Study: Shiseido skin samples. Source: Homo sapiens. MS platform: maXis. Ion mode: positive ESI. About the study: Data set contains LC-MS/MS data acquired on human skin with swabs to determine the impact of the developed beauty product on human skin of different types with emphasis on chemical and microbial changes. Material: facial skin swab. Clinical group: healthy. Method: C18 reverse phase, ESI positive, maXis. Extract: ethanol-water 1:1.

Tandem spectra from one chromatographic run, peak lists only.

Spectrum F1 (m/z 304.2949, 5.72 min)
91.052:56 133.061:14 212.236:121 213.238:29 238.881:8 247.237:10 271.920:13 275.897:13 281.017:9 304.299:999

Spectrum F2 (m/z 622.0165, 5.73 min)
103.078:173 133.084:204 297.199:167 299.135:173 390.352:170 499.954:167 515.006:170 616.437:201 620.403:173 622.019:999

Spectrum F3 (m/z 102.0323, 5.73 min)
84.961:460 84.973:233 97.026:999

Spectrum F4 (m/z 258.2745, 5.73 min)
211.149:862 222.965:833 240.271:794 256.300:999

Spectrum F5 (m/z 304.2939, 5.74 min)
91.057:27 196.040:14 212.235:114 213.237:18 214.237:16 251.846:21 290.907:24 296.881:15 302.306:17 304.297:999

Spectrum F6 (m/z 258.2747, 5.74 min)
166.060:27 167.072:43 194.943:196 256.294:153 258.278:999

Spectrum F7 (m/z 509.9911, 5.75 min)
177.112:597 303.175:382 376.913:359 403.851:389 423.245:396 460.516:471 493.922:439 498.489:999 498.979:389 507.279:439

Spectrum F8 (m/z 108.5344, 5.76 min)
90.945:227 95.008:260 105.016:999

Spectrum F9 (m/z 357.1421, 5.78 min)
93.069:122 207.929:147 224.890:129 254.884:153 314.218:126 337.272:230 339.214:121 355.140:147 355.288:141 357.145:999

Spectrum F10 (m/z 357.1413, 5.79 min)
263.246:120 271.919:332 273.896:147 293.185:153 299.905:159 313.208:124 342.919:132 348.019:140 355.151:311 357.145:999

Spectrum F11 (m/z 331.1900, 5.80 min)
91.053:86 92.060:77 131.091:118 253.212:128 253.267:110 277.037:129 313.185:536 327.137:86 329.205:91 331.193:999

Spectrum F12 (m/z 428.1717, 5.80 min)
258.990:148 262.858:179 277.001:141 351.130:160 364.349:146 387.148:210 405.158:662 409.155:198 423.171:999 428.176:560

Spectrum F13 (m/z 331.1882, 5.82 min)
123.042:617 159.011:396 175.146:364 253.216:999 257.134:350 300.141:649 313.185:755 318.041:447 326.657:557 327.048:447

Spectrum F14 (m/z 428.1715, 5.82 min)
154.977:152 351.126:240 387.150:152 405.157:653 407.151:240 423.167:668 424.174:159 425.168:191 426.190:212 428.173:999

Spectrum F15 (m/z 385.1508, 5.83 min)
232.859:119 241.147:121 243.160:246 245.122:156 259.152:127 287.188:408 305.195:221 349.134:254 367.145:999 368.149:179

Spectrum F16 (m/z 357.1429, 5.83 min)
172.945:131 189.115:134 190.948:276 245.155:122 297.296:147 298.314:148 304.166:156 332.192:208 355.149:999 357.144:891

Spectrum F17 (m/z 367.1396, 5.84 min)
147.100:109 227.183:112 243.162:134 261.179:125 279.183:169 287.188:639 305.207:252 322.127:114 348.327:88 367.143:999

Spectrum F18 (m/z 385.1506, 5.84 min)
225.153:148 243.164:120 279.181:222 287.189:340 288.172:108 305.198:354 307.222:104 367.144:999 368.146:244 385.155:786

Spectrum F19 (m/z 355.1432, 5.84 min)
223.097:178 240.111:178 253.072:181 271.268:231 291.146:198 296.293:999 328.193:189 337.271:216 338.885:198 353.255:270

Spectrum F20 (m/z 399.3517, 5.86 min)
296.294:999 297.297:217 399.355:314

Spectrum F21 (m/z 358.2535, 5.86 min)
130.049:289 148.061:760 187.148:103 211.205:69 296.291:999 297.296:83 339.208:75 339.420:72 341.891:79 358.255:320

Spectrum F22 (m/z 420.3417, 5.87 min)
271.217:208 277.003:201 321.896:227 336.111:251 369.144:361 377.183:348 379.020:216 389.392:208 403.152:999 405.163:735

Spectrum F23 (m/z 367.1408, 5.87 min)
193.943:436 225.152:570 259.158:891 269.176:298 287.194:876 305.197:786 350.394:403 354.187:310 365.249:310 367.139:999

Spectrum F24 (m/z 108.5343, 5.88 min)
87.003:269 88.023:323 98.236:114 98.511:999 100.032:220

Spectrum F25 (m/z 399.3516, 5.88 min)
81.069:32 157.049:33 159.072:38 296.295:999 297.300:191 298.299:36 301.902:26 326.926:25 379.020:41 394.896:32

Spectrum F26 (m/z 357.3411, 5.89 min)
74.977:74 95.049:88 112.115:82 130.050:64 239.245:68 296.291:999 297.296:346 337.888:81 350.719:70 357.346:460

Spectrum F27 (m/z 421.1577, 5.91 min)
347.092:255 377.174:668 378.182:287 387.151:362 403.158:999 404.156:779 405.159:888 406.166:248 419.169:269 421.161:559

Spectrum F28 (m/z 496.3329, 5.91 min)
86.097:130 89.057:146 167.093:127 184.073:999 294.861:127 308.209:131 330.968:131 409.166:121 470.969:118 480.847:119

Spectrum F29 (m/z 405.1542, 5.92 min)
222.973:268 262.161:156 316.855:169 349.878:189 362.039:169 369.145:462 387.154:999 387.226:250 388.882:300 403.153:243

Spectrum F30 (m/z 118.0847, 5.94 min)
117.956:65 118.084:999 118.319:38
